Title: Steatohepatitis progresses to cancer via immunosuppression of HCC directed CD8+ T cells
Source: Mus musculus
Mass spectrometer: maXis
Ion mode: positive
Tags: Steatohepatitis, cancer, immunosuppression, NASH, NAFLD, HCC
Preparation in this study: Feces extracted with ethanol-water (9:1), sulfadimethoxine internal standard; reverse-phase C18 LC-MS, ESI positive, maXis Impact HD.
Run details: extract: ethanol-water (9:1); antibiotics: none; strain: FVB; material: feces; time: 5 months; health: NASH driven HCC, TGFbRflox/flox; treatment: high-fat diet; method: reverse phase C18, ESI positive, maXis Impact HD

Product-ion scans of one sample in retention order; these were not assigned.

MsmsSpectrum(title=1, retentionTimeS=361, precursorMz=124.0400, peak_mz=np.array([80.055, 84.966, 124.039]), y=np.array([5.9, 3.2, 100.0]))

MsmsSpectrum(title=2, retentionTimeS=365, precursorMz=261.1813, peak_mz=np.array([93.074, 155.002, 159.084, 170.204, 186.094, 193.117, 195.014, 197.069, 204.098, 207.130, 217.080, 217.157, 218.049, 225.080, 232.900, 243.168, 245.032, 246.017, 250.134, 251.113, 257.086, 261.181]), y=np.array([9.5, 14.6, 13.6, 14.1, 10.0, 9.1, 9.1, 12.7, 13.6, 14.6, 9.1, 8.6, 13.2, 12.3, 12.7, 8.2, 11.8, 13.2, 11.4, 12.3, 14.1, 100.0]))

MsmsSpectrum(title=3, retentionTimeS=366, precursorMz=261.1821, peak_mz=np.array([154.971, 161.137, 163.149, 171.088, 178.061, 190.027, 195.111, 216.071, 225.108, 227.131, 238.115, 239.110, 242.162, 244.834, 247.166, 249.137, 251.135, 252.128, 253.143, 254.784, 258.977, 261.182]), y=np.array([6.9, 6.5, 9.4, 6.9, 8.6, 7.8, 19.6, 11.0, 7.3, 12.2, 10.6, 11.0, 12.7, 7.3, 12.7, 13.9, 10.2, 17.6, 10.2, 4.9, 9.0, 100.0]))

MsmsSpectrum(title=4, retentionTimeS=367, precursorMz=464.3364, peak_mz=np.array([81.071, 149.097, 157.100, 187.152, 189.129, 216.184, 217.192, 229.194, 241.157, 255.215, 339.261, 428.314, 429.322, 430.318, 444.308, 446.329, 447.273, 447.320, 448.227, 448.328, 461.303, 462.290]), y=np.array([14.1, 13.8, 16.6, 21.5, 16.6, 16.1, 16.4, 15.1, 17.1, 13.0, 31.7, 100.0, 47.8, 19.9, 14.8, 68.3, 15.6, 15.6, 13.0, 17.9, 18.7, 14.1]))

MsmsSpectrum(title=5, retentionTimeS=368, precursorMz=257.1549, peak_mz=np.array([95.088, 107.087, 135.115, 137.082, 144.090, 149.135, 151.068, 158.019, 170.077, 172.045, 177.089, 181.089, 197.104, 204.084, 225.137, 226.137, 227.835, 228.136, 233.129, 234.141, 236.300, 237.138]), y=np.array([19.3, 29.6, 20.2, 15.5, 15.5, 16.4, 18.8, 18.8, 15.0, 15.5, 17.4, 15.5, 16.0, 22.5, 53.5, 33.3, 15.0, 15.5, 16.0, 62.5, 22.5, 100.0]))

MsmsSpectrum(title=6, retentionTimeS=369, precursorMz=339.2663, peak_mz=np.array([109.102, 124.112, 131.090, 148.123, 152.095, 160.073, 163.112, 177.075, 177.172, 199.149, 201.170, 211.144, 227.141, 269.222, 293.226, 309.675, 319.663, 320.168, 321.251, 322.263, 337.237, 339.265]), y=np.array([17.7, 10.0, 10.7, 15.1, 10.0, 10.4, 10.0, 11.4, 12.7, 16.4, 12.0, 13.4, 11.0, 16.1, 12.7, 11.0, 10.4, 16.4, 22.4, 13.7, 15.7, 100.0]))

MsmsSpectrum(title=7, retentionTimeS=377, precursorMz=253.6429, peak_mz=np.array([105.047, 138.094, 160.118, 161.134, 180.004, 183.092, 185.015, 185.108, 195.016, 197.109, 199.069, 204.094, 214.117, 224.123, 232.117, 233.135, 241.128, 242.099, 242.138, 245.141, 250.136, 251.053]), y=np.array([31.0, 14.8, 16.1, 23.9, 18.7, 30.3, 17.4, 18.1, 15.5, 21.3, 21.9, 16.8, 31.0, 100.0, 21.9, 36.1, 20.0, 23.2, 17.4, 33.5, 16.1, 16.8]))

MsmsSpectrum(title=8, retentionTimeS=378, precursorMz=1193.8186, peak_mz=np.array([411.249, 413.266, 414.269, 415.274, 431.280, 803.544, 804.547, 805.550]), y=np.array([3.5, 100.0, 24.9, 3.8, 3.6, 27.5, 13.0, 4.3]))

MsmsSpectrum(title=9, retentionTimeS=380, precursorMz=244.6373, peak_mz=np.array([95.062, 97.997, 131.977, 136.116, 147.119, 149.134, 162.069, 185.009, 195.138, 204.111, 204.160, 220.105, 225.189, 228.093, 232.117, 233.129, 235.156, 236.880]), y=np.array([52.8, 80.6, 100.0, 72.2, 86.1, 83.3, 94.4, 61.1, 88.9, 69.4, 63.9, 66.7, 97.2, 61.1, 66.7, 77.8, 36.1, 66.7]))

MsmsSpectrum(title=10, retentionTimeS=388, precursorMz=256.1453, peak_mz=np.array([81.073, 131.003, 150.067, 159.044, 165.096, 183.093, 189.035, 191.094, 195.073, 196.093, 206.113, 215.148, 221.072, 224.125, 225.131, 226.826, 227.122, 232.114, 233.130, 234.130, 245.141, 254.196]), y=np.array([20.5, 12.6, 10.8, 14.7, 13.3, 12.2, 10.4, 11.5, 13.3, 10.4, 11.2, 12.6, 10.8, 72.7, 14.7, 10.4, 11.5, 11.2, 100.0, 11.5, 22.3, 14.4]))

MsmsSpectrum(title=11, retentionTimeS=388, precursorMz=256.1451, peak_mz=np.array([79.059, 95.088, 130.048, 174.099, 175.026, 181.036, 187.094, 190.088, 195.003, 206.117, 212.096, 223.126, 224.124, 233.130, 237.158, 243.028, 243.148, 244.790, 245.140, 251.086, 254.207, 256.147]), y=np.array([6.2, 6.8, 7.2, 6.8, 8.7, 6.4, 8.9, 12.5, 6.6, 10.8, 6.2, 12.7, 47.6, 100.0, 6.2, 8.3, 8.7, 8.5, 16.3, 6.6, 6.2, 9.8]))

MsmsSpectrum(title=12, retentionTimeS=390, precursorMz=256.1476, peak_mz=np.array([81.071, 119.088, 139.005, 155.085, 156.090, 161.068, 169.099, 170.072, 177.085, 185.078, 187.075, 197.046, 202.091, 206.119, 215.118, 224.121, 226.921, 229.012, 232.120, 233.128, 243.031, 245.138]), y=np.array([12.7, 18.9, 16.2, 12.7, 20.2, 12.7, 11.8, 13.6, 11.8, 14.9, 21.1, 13.6, 16.2, 17.1, 16.7, 46.9, 22.4, 14.0, 33.8, 100.0, 14.5, 19.3]))

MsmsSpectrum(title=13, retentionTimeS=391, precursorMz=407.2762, peak_mz=np.array([95.085, 149.134, 161.089, 171.118, 175.118, 201.133, 261.185, 317.215, 335.238, 353.247, 354.250, 355.265, 356.270, 369.253, 371.257, 372.257, 373.272, 389.269, 391.304, 405.261, 405.321, 407.274]), y=np.array([16.7, 25.8, 17.6, 13.5, 15.8, 17.3, 34.0, 15.5, 26.7, 85.4, 21.1, 29.0, 21.7, 13.2, 100.0, 28.7, 43.4, 16.7, 16.4, 29.0, 15.0, 68.0]))

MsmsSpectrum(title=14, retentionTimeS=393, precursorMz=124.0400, peak_mz=np.array([83.064, 124.040]), y=np.array([5.4, 100.0]))

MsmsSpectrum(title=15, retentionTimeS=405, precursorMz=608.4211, peak_mz=np.array([215.179, 357.279, 358.281, 395.229, 396.226, 411.265, 411.766, 413.235, 414.242, 421.777, 429.230, 431.248, 432.251, 447.244, 448.253, 449.258, 450.262, 467.267, 468.271, 599.418, 599.921, 608.421]), y=np.array([3.3, 60.2, 17.1, 4.6, 2.9, 3.7, 3.0, 16.7, 4.7, 2.6, 3.2, 24.5, 6.2, 9.6, 2.7, 26.1, 7.6, 12.5, 3.8, 10.9, 6.1, 100.0]))

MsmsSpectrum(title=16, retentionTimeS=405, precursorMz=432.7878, peak_mz=np.array([195.134, 215.182, 247.169, 261.186, 275.202, 357.278, 358.282, 359.286, 394.264, 395.227, 403.268, 403.769, 412.276, 412.777, 413.237, 413.273, 414.242, 421.278, 421.780, 422.282, 431.247, 432.789]), y=np.array([7.1, 12.7, 7.9, 9.1, 7.4, 98.5, 18.5, 5.8, 11.0, 17.6, 34.8, 24.9, 100.0, 33.2, 46.2, 16.9, 12.8, 79.4, 19.5, 9.0, 68.9, 5.5]))

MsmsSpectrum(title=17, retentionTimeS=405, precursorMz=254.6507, peak_mz=np.array([93.069, 144.971, 167.098, 170.079, 184.093, 187.098, 190.089, 191.096, 212.125, 213.175, 216.119, 221.083, 224.125, 225.133, 231.088, 233.129, 234.139, 236.785, 243.142, 245.104, 246.155, 249.111]), y=np.array([7.9, 6.7, 7.7, 9.7, 8.6, 8.4, 9.9, 11.1, 6.4, 6.2, 12.2, 7.9, 7.0, 41.8, 7.2, 19.1, 100.0, 6.4, 24.5, 9.7, 9.4, 6.5]))

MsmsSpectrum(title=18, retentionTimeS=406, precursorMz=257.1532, peak_mz=np.array([81.073, 93.071, 95.087, 107.087, 109.102, 121.102, 135.116, 170.078, 177.084, 184.094, 190.092, 197.101, 207.121, 216.129, 225.132, 226.132, 234.138, 235.133, 237.145, 243.143, 246.149, 255.152]), y=np.array([13.2, 8.9, 9.0, 18.5, 8.4, 8.9, 9.1, 15.9, 15.3, 9.9, 10.1, 10.0, 8.4, 8.7, 100.0, 9.5, 85.2, 10.2, 34.9, 16.1, 66.5, 16.6]))

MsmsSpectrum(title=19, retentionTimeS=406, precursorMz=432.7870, peak_mz=np.array([121.100, 147.117, 169.102, 215.180, 247.168, 357.278, 358.283, 359.284, 395.225, 396.228, 403.270, 403.772, 404.267, 412.275, 412.774, 413.238, 413.276, 414.236, 421.277, 421.781, 422.283, 431.248]), y=np.array([5.9, 10.2, 4.5, 9.7, 4.9, 100.0, 21.8, 4.9, 19.4, 6.4, 33.4, 7.5, 6.7, 89.1, 38.8, 55.5, 14.1, 6.8, 74.1, 33.0, 6.8, 49.3]))

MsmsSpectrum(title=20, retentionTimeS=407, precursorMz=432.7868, peak_mz=np.array([131.084, 135.119, 147.118, 163.149, 247.170, 275.200, 357.279, 358.282, 394.256, 395.225, 396.231, 403.268, 403.770, 412.275, 412.775, 413.236, 414.239, 415.238, 421.278, 421.780, 422.283, 431.244]), y=np.array([5.8, 7.2, 9.7, 8.4, 6.1, 7.1, 100.0, 31.2, 5.8, 22.7, 6.2, 25.4, 14.2, 84.4, 25.3, 58.2, 18.7, 6.1, 62.2, 24.3, 8.0, 81.3]))

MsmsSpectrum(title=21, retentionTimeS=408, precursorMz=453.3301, peak_mz=np.array([107.050, 161.133, 195.135, 196.138, 215.180, 219.168, 311.263, 357.280, 358.282, 359.288, 375.279, 411.291, 412.783, 415.277, 415.328, 416.288, 421.279, 431.246, 433.287, 449.252, 450.264, 453.328]), y=np.array([5.1, 5.5, 4.7, 4.6, 6.5, 5.5, 11.0, 100.0, 14.8, 4.9, 5.0, 7.0, 12.4, 31.8, 6.5, 4.9, 20.3, 16.9, 6.8, 9.1, 6.3, 9.8]))

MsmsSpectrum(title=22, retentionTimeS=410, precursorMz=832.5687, peak_mz=np.array([268.268, 299.257, 300.259, 357.276, 437.192, 440.277, 441.279]), y=np.array([3.3, 74.8, 15.6, 4.5, 15.8, 100.0, 18.6]))

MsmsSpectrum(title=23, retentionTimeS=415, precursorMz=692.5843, peak_mz=np.array([252.268, 264.269, 282.279, 283.284, 284.287, 300.290, 301.294, 357.279]), y=np.array([5.3, 4.4, 100.0, 25.4, 3.4, 79.2, 11.3, 7.5]))

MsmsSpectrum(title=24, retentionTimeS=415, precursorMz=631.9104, peak_mz=np.array([116.062, 121.101, 153.138, 165.125, 243.146, 287.082, 317.065, 357.281, 379.151, 413.233, 434.759, 435.178, 435.762, 436.267, 440.273, 447.236, 450.246, 453.199, 461.231, 471.212, 538.347, 631.902]), y=np.array([17.1, 17.1, 16.2, 20.9, 23.3, 17.1, 20.0, 96.7, 20.5, 17.1, 23.8, 34.3, 100.0, 90.5, 20.9, 17.1, 20.0, 26.2, 16.7, 23.3, 20.5, 65.2]))

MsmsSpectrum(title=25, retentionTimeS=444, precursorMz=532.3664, peak_mz=np.array([81.072, 119.085, 199.888, 201.069, 243.093, 260.121, 293.206, 361.302, 370.125, 374.925, 376.120, 385.188, 389.279, 391.676, 434.256, 499.375, 515.381, 529.240, 529.309, 529.362, 530.360, 532.368]), y=np.array([6.6, 3.4, 3.4, 17.0, 4.7, 5.4, 4.0, 4.4, 3.4, 4.0, 3.9, 4.0, 3.4, 4.4, 4.9, 3.8, 5.3, 3.9, 6.5, 6.7, 7.9, 100.0]))

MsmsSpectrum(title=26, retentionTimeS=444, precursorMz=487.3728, peak_mz=np.array([87.047, 98.895, 117.072, 149.096, 167.110, 177.146, 230.051, 232.180, 240.114, 249.117, 279.199, 291.063, 293.234, 321.283, 380.246, 442.235, 455.327, 470.348, 484.280, 484.419, 485.323, 487.377]), y=np.array([5.5, 5.2, 4.9, 5.0, 6.3, 5.2, 5.5, 4.9, 4.9, 7.6, 7.5, 4.9, 5.3, 5.0, 6.0, 5.8, 6.6, 6.0, 9.4, 5.0, 10.4, 100.0]))

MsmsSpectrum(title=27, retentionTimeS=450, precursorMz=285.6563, peak_mz=np.array([118.922, 125.003, 141.146, 172.954, 180.956, 184.071, 185.027, 192.962, 194.969, 228.977, 246.116, 246.141, 256.131, 264.147, 265.136, 266.283, 267.134, 267.230, 267.282, 268.140, 276.867, 277.155]), y=np.array([28.7, 28.7, 27.0, 31.3, 28.7, 24.4, 23.5, 27.0, 25.2, 26.1, 24.4, 27.8, 50.4, 27.0, 25.2, 48.7, 24.4, 61.8, 48.7, 42.6, 34.8, 100.0]))

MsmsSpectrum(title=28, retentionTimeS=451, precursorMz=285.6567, peak_mz=np.array([79.065, 118.922, 124.998, 133.103, 136.933, 154.945, 167.047, 172.957, 180.957, 184.075, 186.069, 210.974, 216.977, 233.091, 251.099, 254.118, 256.128, 261.130, 268.154, 273.007, 274.137, 277.156]), y=np.array([50.0, 52.2, 41.1, 36.7, 56.7, 38.9, 62.2, 28.9, 36.7, 70.0, 28.9, 28.9, 31.1, 40.0, 32.2, 33.3, 34.4, 28.9, 52.2, 31.1, 34.4, 100.0]))

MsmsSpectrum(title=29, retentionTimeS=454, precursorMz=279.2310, peak_mz=np.array([95.083, 112.125, 125.096, 131.039, 135.118, 137.134, 149.014, 150.048, 166.129, 179.143, 185.094, 190.042, 195.125, 210.139, 223.169, 234.151, 252.161, 254.165, 261.221, 269.132, 274.148, 279.230]), y=np.array([27.4, 11.6, 11.6, 13.0, 13.0, 14.9, 10.2, 14.0, 10.7, 14.4, 15.8, 11.2, 11.2, 14.0, 10.7, 21.4, 10.7, 15.8, 18.1, 14.9, 12.6, 100.0]))

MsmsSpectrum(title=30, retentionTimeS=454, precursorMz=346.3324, peak_mz=np.array([84.042, 95.001, 107.049, 125.058, 135.113, 136.960, 157.101, 177.018, 179.053, 229.071, 252.172, 282.052, 282.313, 295.113, 309.135, 311.278, 317.201, 328.311, 328.333, 329.263, 329.320, 346.336]), y=np.array([10.4, 14.6, 7.8, 7.8, 6.9, 7.8, 7.5, 6.9, 8.4, 7.2, 12.8, 9.6, 6.6, 8.4, 7.8, 8.7, 7.5, 11.6, 6.6, 15.5, 14.3, 100.0]))
